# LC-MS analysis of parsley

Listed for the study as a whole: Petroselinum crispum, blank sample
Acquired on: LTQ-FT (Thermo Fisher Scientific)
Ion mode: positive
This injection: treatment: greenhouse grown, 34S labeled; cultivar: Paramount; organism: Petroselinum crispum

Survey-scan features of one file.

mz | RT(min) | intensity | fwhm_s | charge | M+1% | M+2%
398.2014 | 24.61 | 2.6e4 | 12 | - | - | -
613.8968 | 24.61 | 2.2e4 | 10 | - | - | -
382.2067 | 24.65 | 9.5e4 | 14 | 1 | 15 | -
650.0101 | 24.65 | 2.3e4 | 14 | - | - | -
524.1968 | 24.99 | 2.3e4 | 19 | 1 | 25 | 76
182.0810 | 25.02 | 8.4e4 | 14 | 1 | 11 | -
182.0805 | 25.02 | 7.7e4 | 12 | 1 | 12 | -
558.2172 | 25.02 | 2.2e4 | 16 | 1 | 36 | -
183.0862 | 25.02 | 2.1e4 | 22 | - | - | -
256.1389 | 25.05 | 3.4e4 | 12 | 1 | 9 | -
546.2538 | 25.05 | 2.9e4 | 19 | 1 | 27 | -
284.1702 | 25.05 | 2.2e4 | 16 | - | - | -
182.0812 | 25.09 | 6.2e4 | 17 | - | - | -
351.1048 | 25.23 | 3.4e4 | 62 | - | - | -
444.2433 | 25.40 | 5.6e4 | 22 | 1 | 21 | -
307.1860 | 25.40 | 2.5e4 | 14 | 1 | 18 | -
581.6009 | 25.47 | 2.3e4 | 22 | - | - | -
268.1038 | 25.47 | 2.1e4 | 10 | - | - | -
526.2173 | 25.50 | 2.4e4 | 23 | - | - | -
650.0246 | 25.50 | 2.1e4 | 25 | - | - | -
704.2232 | 25.57 | 2.5e4 | 29 | 1 | 30 | -
649.2175 | 25.78 | 6.0e4 | 13 | 1 | 27 | -
666.2443 | 25.78 | 5.0e4 | 13 | 1 | 22 | -
540.1223 | 25.81 | 1.0e5 | 44 | 1 | 20 | 101
270.1545 | 25.85 | 3.3e4 | 21 | - | - | -
538.1265 | 25.85 | 2.9e4 | 38 | - | - | -
183.0861 | 25.85 | 2.1e4 | 29 | 1 | 10 | -
358.1704 | 25.99 | 6.9e4 | 13 | 1 | 14 | -
358.2068 | 26.02 | 6.4e4 | 48 | 1 | 14 | -
663.1971 | 26.02 | 4.2e4 | 13 | 1 | 24 | -
680.2233 | 26.06 | 7.9e4 | 13 | 1 | 24 | -
394.1704 | 26.20 | 7.1e4 | 40 | 1 | 17 | -
316.1419 | 26.41 | 2.1e4 | 13 | - | - | -
400.1459 | 26.45 | 2.4e4 | 13 | - | - | -
268.1389 | 26.48 | 2.6e4 | 72 | - | - | -
383.1445 | 26.52 | 3.2e4 | 13 | 1 | 17 | -
358.2068 | 26.62 | 9.8e4 | 15 | 1 | 14 | -
351.1048 | 26.62 | 8.6e4 | 17 | 1 | 13 | 8
330.1756 | 26.62 | 8.0e4 | 13 | 1 | 15 | -
335.1309 | 26.62 | 2.8e4 | 15 | 1 | 13 | -
313.1490 | 26.62 | 2.6e4 | 13 | 1 | 19 | -
424.1069 | 26.62 | 2.5e4 | 11 | - | - | -
408.1496 | 26.87 | 3.2e4 | 13 | 1 | 21 | -
485.0969 | 26.94 | 2.3e4 | 13 | 1 | 12 | -
483.1011 | 26.94 | 2.2e4 | 13 | - | - | -
282.1545 | 26.97 | 4.5e4 | 27 | 1 | 11 | -
538.1266 | 27.11 | 4.9e4 | 12 | 1 | 18 | 3
314.1443 | 27.15 | 6.2e4 | 36 | 1 | 13 | -
298.1494 | 27.15 | 2.3e4 | 33 | - | - | -
183.0858 | 27.15 | 2.2e4 | 74 | - | - | -
241.0541 | 27.77 | 4.0e4 | 18 | - | - | -
352.1599 | 27.77 | 3.0e4 | 12 | 1 | 14 | -
239.0583 | 27.77 | 2.5e4 | 16 | - | - | -
284.1702 | 27.81 | 2.6e4 | 18 | 1 | 12 | -
352.0859 | 27.84 | 7.6e4 | 31 | 1 | 14 | -
350.0902 | 27.84 | 4.7e4 | 18 | 1 | 15 | -
414.1966 | 27.88 | 7.1e4 | 20 | 1 | 16 | -
463.1668 | 27.91 | 2.5e4 | 25 | - | - | -
382.2068 | 27.94 | 9.8e4 | 56 | 1 | 17 | -
321.0944 | 28.05 | 6.8e4 | 18 | 1 | 9 | 6
448.2174 | 28.05 | 3.5e4 | 18 | 1 | 19 | -
334.1494 | 28.05 | 3.2e4 | 12 | 1 | 15 | -
603.2256 | 28.05 | 2.9e4 | 12 | 1 | 26 | -
241.0541 | 28.15 | 3.0e4 | 12 | - | - | -
427.1262 | 28.18 | 5.3e4 | 17 | 1 | 19 | -
445.1367 | 28.18 | 3.1e4 | 14 | 1 | 22 | -
282.1546 | 28.25 | 4.4e4 | 17 | - | - | -
267.1437 | 28.29 | 2.8e4 | 17 | 1 | 12 | -
284.1702 | 28.29 | 2.6e4 | 19 | - | - | -
363.1646 | 28.53 | 5.2e4 | 17 | 1 | 15 | -
380.1912 | 28.53 | 2.7e4 | 14 | 1 | 19 | -
394.1705 | 28.57 | 5.1e4 | 14 | 1 | 15 | -
414.1966 | 28.57 | 2.3e4 | 14 | - | - | -
614.2437 | 28.74 | 3.5e4 | 14 | 1 | 44 | -
379.1572 | 28.80 | 4.4e4 | 16 | 1 | 19 | -
395.1311 | 28.83 | 1.2e5 | 37 | 1 | 18 | 5
357.1752 | 28.83 | 3.8e4 | 14 | 1 | 17 | -
432.2072 | 28.87 | 5.7e4 | 16 | 1 | 19 | -
512.2333 | 28.94 | 3.9e4 | 12 | 1 | 20 | -
354.2120 | 28.97 | 2.4e4 | 13 | - | - | -
416.2122 | 29.08 | 3.1e4 | 12 | 1 | 14 | -
372.1861 | 29.11 | 9.4e4 | 14 | 1 | 15 | -
183.0861 | 29.11 | 2.2e4 | 40 | - | - | -
526.2134 | 29.14 | 2.5e4 | 25 | 1 | 22 | -
520.2385 | 29.14 | 2.3e4 | 14 | 1 | 26 | -
399.1857 | 29.18 | 4.5e4 | 25 | 1 | 14 | -
462.2540 | 29.18 | 3.1e4 | 17 | 1 | 21 | -
457.1911 | 29.21 | 4.3e4 | 29 | - | - | -
320.1337 | 29.25 | 4.8e4 | 37 | 1 | 13 | -
468.1860 | 29.32 | 2.3e4 | 17 | 1 | 30 | -
364.1962 | 29.35 | 3.6e4 | 17 | 1 | 15 | -
580.2805 | 29.39 | 3.3e4 | 15 | 1 | 28 | -
166.0856 | 29.39 | 2.7e4 | 23 | - | - | -
512.2485 | 29.39 | 2.6e4 | 15 | - | - | -
601.2100 | 29.42 | 5.4e4 | 29 | 1 | 25 | 8
608.3118 | 29.42 | 2.4e4 | 27 | 1 | 24 | -
428.1758 | 29.49 | 2.7e4 | 31 | - | - | -
397.1701 | 29.49 | 2.5e4 | 13 | - | - | -
514.2488 | 29.53 | 2.4e4 | 17 | 1 | 21 | -
334.1493 | 29.56 | 5.7e4 | 17 | - | - | -
166.0861 | 29.67 | 5.4e4 | 14 | 1 | 13 | -
530.2591 | 29.70 | 6.7e4 | 16 | 1 | 26 | -
335.1099 | 29.73 | 2.2e4 | 21 | - | - | -
576.2282 | 29.77 | 4.3e4 | 12 | 1 | 26 | -
622.2696 | 29.77 | 2.5e4 | 18 | 1 | 24 | -
166.0856 | 29.80 | 8.5e4 | 14 | 1 | 8 | -
528.2434 | 29.80 | 7.2e4 | 12 | 1 | 32 | 4
166.0863 | 29.80 | 6.5e4 | 14 | 1 | 11 | -
616.2591 | 29.80 | 2.8e4 | 16 | 1 | 29 | -
526.2277 | 29.83 | 4.7e4 | 18 | 1 | 23 | -
594.2749 | 29.83 | 4.1e4 | 16 | 1 | 31 | -
460.1809 | 29.83 | 4.1e4 | 14 | 1 | 18 | -
518.2227 | 29.83 | 2.5e4 | 21 | - | - | -
490.2277 | 29.83 | 2.2e4 | 21 | 1 | 24 | -
570.2904 | 29.83 | 2.1e4 | 21 | 1 | 38 | -
547.2493 | 29.87 | 4.1e4 | 18 | - | - | -
662.3012 | 29.87 | 3.4e4 | 18 | 1 | 35 | -
382.1704 | 29.90 | 5.9e4 | 25 | 1 | 16 | -
334.1493 | 29.94 | 1.0e5 | 17 | 1 | 14 | -
314.1807 | 30.04 | 7.8e4 | 21 | 1 | 13 | -
774.1697 | 30.04 | 3.0e4 | 37 | 1 | 29 | 57
335.1100 | 30.04 | 2.4e4 | 27 | - | - | -
342.2120 | 30.08 | 3.5e4 | 17 | 1 | 14 | -
378.1755 | 30.08 | 3.0e4 | 27 | 1 | 13 | -
372.1861 | 30.15 | 4.8e4 | 17 | 1 | 18 | -
328.1599 | 30.15 | 2.2e4 | 13 | - | - | -
325.1311 | 30.18 | 2.9e4 | 15 | 1 | 13 | -
286.1315 | 30.18 | 2.5e4 | 15 | - | - | -
370.1705 | 30.32 | 8.6e4 | 27 | 1 | 11 | -
328.1599 | 30.32 | 2.9e4 | 17 | 1 | 15 | -
335.1334 | 30.36 | 2.7e4 | 19 | 1 | 17 | -
254.1597 | 30.36 | 2.1e4 | 15 | 1 | 11 | -
532.2233 | 30.53 | 6.7e4 | 27 | 1 | 22 | -
403.1363 | 30.53 | 2.6e4 | 18 | 1 | 23 | -
446.2230 | 30.57 | 2.6e4 | 21 | 1 | 19 | -
746.3804 | 30.60 | 4.2e4 | 14 | 1 | 41 | -
418.1738 | 30.63 | 5.2e4 | 18 | 1 | 13 | -
401.1472 | 30.63 | 3.9e4 | 18 | 1 | 20 | -
329.1594 | 30.63 | 2.4e4 | 18 | - | - | -
581.5856 | 30.67 | 2.3e4 | 25 | - | - | -
365.1206 | 30.70 | 4.2e4 | 31 | - | - | -
327.1647 | 30.73 | 5.7e4 | 14 | 1 | 11 | -
220.1170 | 30.73 | 2.3e4 | 12 | - | - | -
581.5937 | 30.73 | 2.2e4 | 42 | - | - | -
401.2015 | 30.77 | 7.8e4 | 19 | 1 | 17 | -
423.1835 | 30.77 | 7.3e4 | 23 | 1 | 17 | -
497.2226 | 30.80 | 7.2e4 | 25 | 1 | 22 | -
482.2231 | 30.80 | 5.0e4 | 16 | 1 | 21 | -
514.2491 | 30.80 | 4.7e4 | 16 | 1 | 23 | -
479.2120 | 30.80 | 2.7e4 | 19 | 1 | 20 | -
624.3071 | 30.84 | 3.5e4 | 25 | 1 | 26 | -
220.1179 | 30.91 | 8.4e4 | 21 | 1 | 9 | -
450.1604 | 30.94 | 7.3e4 | 25 | 1 | 17 | -
882.2870 | 30.94 | 4.2e4 | 12 | 1 | 51 | 15
347.1698 | 30.94 | 3.9e4 | 19 | 1 | 21 | -
478.2490 | 30.98 | 3.6e4 | 17 | 1 | 15 | -
476.2333 | 31.01 | 6.4e4 | 12 | 1 | 20 | 4
504.2647 | 31.01 | 5.0e4 | 15 | 1 | 24 | -
497.1627 | 31.01 | 2.4e4 | 12 | 1 | 19 | -
746.2345 | 31.08 | 5.3e4 | 25 | 1 | 32 | 9
468.2073 | 31.08 | 2.5e4 | 25 | - | - | -
711.1975 | 31.08 | 2.2e4 | 29 | 1 | 40 | -
428.2123 | 31.12 | 2.5e4 | 23 | 1 | 18 | -
370.1706 | 31.15 | 5.9e4 | 29 | 1 | 13 | -
298.1495 | 31.19 | 2.5e4 | 21 | 1 | 12 | -
425.2015 | 31.22 | 2.8e4 | 17 | 1 | 20 | -
492.2648 | 31.26 | 4.7e4 | 17 | 1 | 18 | -
366.2120 | 31.29 | 2.5e4 | 22 | 1 | 11 | -
368.2276 | 31.33 | 7.2e4 | 18 | 1 | 15 | -
457.2276 | 31.36 | 3.0e4 | 20 | 1 | 23 | -
364.1599 | 31.40 | 7.1e4 | 16 | 1 | 16 | -
506.1865 | 31.48 | 9.4e4 | 26 | 1 | 22 | 1
430.2279 | 31.55 | 3.7e4 | 18 | 1 | 15 | -
413.2013 | 31.59 | 9.0e4 | 15 | 1 | 17 | -
339.0920 | 31.66 | 3.6e4 | 39 | 1 | 12 | -
492.2647 | 31.73 | 3.9e4 | 21 | 1 | 21 | -
342.2120 | 31.76 | 5.8e4 | 17 | 1 | 18 | -
314.1807 | 31.80 | 4.6e4 | 17 | 1 | 12 | -
386.2018 | 31.80 | 2.2e4 | 15 | - | - | -
548.2170 | 31.83 | 3.1e4 | 23 | 1 | 22 | -
504.2072 | 31.90 | 2.8e4 | 15 | 1 | 22 | -
332.1338 | 31.97 | 2.7e4 | 28 | - | - | -
668.3331 | 32.12 | 8.4e4 | 17 | 1 | 27 | 5
696.3643 | 32.12 | 4.3e4 | 15 | 1 | 35 | -
689.2621 | 32.12 | 2.4e4 | 17 | 1 | 35 | -
480.1708 | 32.19 | 9.1e4 | 28 | 1 | 20 | 2
368.1913 | 32.19 | 3.3e4 | 13 | 1 | 12 | -
466.1553 | 32.22 | 8.2e4 | 23 | 1 | 20 | 3
914.2768 | 32.22 | 2.3e4 | 11 | 1 | 36 | -
323.1698 | 32.26 | 3.1e4 | 8 | - | - | -
413.2015 | 32.29 | 3.0e4 | 15 | - | - | -
323.1700 | 32.36 | 4.7e4 | 13 | 1 | 17 | -
626.1913 | 32.36 | 3.4e4 | 15 | 1 | 29 | -
624.1956 | 32.36 | 2.2e4 | 15 | 1 | 28 | -
369.1575 | 32.40 | 4.7e4 | 15 | 1 | 14 | -
382.2072 | 32.40 | 2.8e4 | 19 | 1 | 16 | -
404.1946 | 32.40 | 2.5e4 | 15 | 1 | 14 | -
414.1968 | 32.43 | 2.9e4 | 19 | 1 | 21 | -
467.2097 | 32.47 | 7.4e4 | 19 | 1 | 21 | -
283.1746 | 32.47 | 2.6e4 | 21 | - | - | -
